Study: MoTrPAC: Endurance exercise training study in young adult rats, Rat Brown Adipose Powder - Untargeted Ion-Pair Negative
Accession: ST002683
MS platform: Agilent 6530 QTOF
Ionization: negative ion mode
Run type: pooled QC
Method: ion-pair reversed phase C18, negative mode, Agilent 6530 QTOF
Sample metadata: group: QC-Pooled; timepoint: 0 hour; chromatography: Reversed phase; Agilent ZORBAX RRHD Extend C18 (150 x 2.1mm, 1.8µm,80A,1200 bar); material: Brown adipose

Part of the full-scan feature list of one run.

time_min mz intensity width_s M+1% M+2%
4.09 199.851 2.7e3 27 - -
4.09 455.994 2.5e3 26 - -
4.11 347.946 3.6e3 25 - -
4.11 538.998 2.2e3 25 - -
4.13 381.010 4.7e3 26 - -
4.13 511.952 3.6e3 25 - -
4.14 440.968 2.2e3 25 - -
4.16 267.935 5.0e3 25 - -
4.16 529.924 3.8e3 25 - -
4.16 251.974 2.5e3 28 - -
4.16 368.924 2.4e3 9 - -
4.18 398.982 5.1e3 26 19 51
4.18 480.985 3.9e3 24 - -
4.18 447.921 3.8e3 24 35 -
4.19 494.937 2.6e3 23 - -
4.19 531.919 2.4e3 8 - -
4.21 141.017 9.1e3 24 - -
4.21 955.970 8.0e3 4 - -
4.21 1122.960 6.6e3 4 - -
4.21 1045.010 5.6e3 3 - -
4.21 1035.936 4.9e3 5 - -
4.21 201.958 3.4e3 6 - -
4.21 576.942 2.6e3 24 - -
4.21 394.961 2.5e3 25 - -
4.23 492.945 2.3e3 10 - -
4.23 605.912 2.2e3 23 - -
4.26 282.084 4.3e3 8 - -
4.29 132.031 8.3e3 7 - -
4.31 291.063 3.8e3 6 - -
4.31 136.044 3.0e3 7 - -
4.31 244.963 2.6e3 9 - -
4.31 386.987 2.2e3 7 - -
4.33 231.956 5.8e3 6 - -
4.33 287.050 5.6e3 6 - -
4.33 317.980 3.9e3 6 - -
4.33 303.015 3.6e3 7 - -
4.33 115.921 3.3e3 7 - -
4.33 321.993 2.9e3 6 - -
4.33 436.052 2.9e3 5 - -
4.33 320.988 2.7e3 5 - -
4.33 440.067 2.5e3 6 - -
4.33 235.970 2.2e3 4 - -
4.34 229.998 3.8e3 11 - -
4.34 307.028 2.2e3 8 - -
4.39 266.946 6.6e3 8 - -
4.41 335.049 2.5e3 7 - -
4.43 165.006 7.1e3 10 - -
4.43 197.032 6.6e3 9 - -
4.46 340.998 2.2e3 14 - -
4.48 511.951 3.4e3 14 - -
4.49 374.992 4.8e3 16 - -
4.49 392.965 4.5e3 18 - -
4.49 494.938 2.1e3 15 - -
4.51 365.136 3.3e3 10 - -
4.51 476.963 2.3e3 14 - -
4.53 429.950 4.3e3 17 - -
4.53 498.985 2.7e3 12 - -
4.54 299.006 6.2e3 19 - -
4.54 474.968 4.9e3 14 - -
4.54 516.956 2.6e3 17 - -
4.54 576.940 2.5e3 15 - -
4.56 400.978 2.6e3 9 - -
4.56 416.980 2.5e3 16 - -
4.56 574.949 2.3e3 9 - -
4.56 349.939 2.1e3 17 - -
4.57 232.870 2.9e3 60 - -
4.57 280.104 2.8e3 13 - -
4.57 463.012 2.3e3 25 - -
4.59 381.010 4.1e3 17 - -
4.59 605.913 2.3e3 14 - -
4.59 431.943 2.3e3 10 - -
4.59 410.944 2.2e3 7 - -
4.61 480.985 3.2e3 14 - -
4.61 556.971 2.6e3 17 - -
4.66 103.921 3.2e3 8 - -
4.67 124.008 1.0e4 11 - -
4.67 173.102 9.3e3 7 - -
4.67 360.163 6.6e3 6 - -
4.67 331.091 5.6e3 10 - -
4.67 255.105 5.2e3 9 - -
4.67 436.149 4.5e3 8 - -
4.67 442.084 4.4e3 5 - -
4.67 340.034 3.9e3 11 - -
4.67 454.121 3.7e3 6 - -
4.67 173.962 3.4e3 8 - -
4.67 351.133 3.4e3 6 - -
4.67 509.033 3.2e3 7 - -
4.67 369.193 3.0e3 5 - -
4.67 419.030 2.9e3 8 38 -
4.67 427.119 2.9e3 5 - -
4.67 460.143 2.8e3 5 - -
4.67 382.023 2.3e3 10 - -
4.67 618.129 2.2e3 5 - -
4.67 344.136 2.2e3 5 - -
4.67 509.123 2.1e3 5 - -
4.67 609.101 2.1e3 5 - -
4.69 337.026 7.3e3 7 38 -
4.69 451.114 6.8e3 5 31 -
4.69 346.056 5.7e3 8 - -
4.69 246.075 5.6e3 7 - -
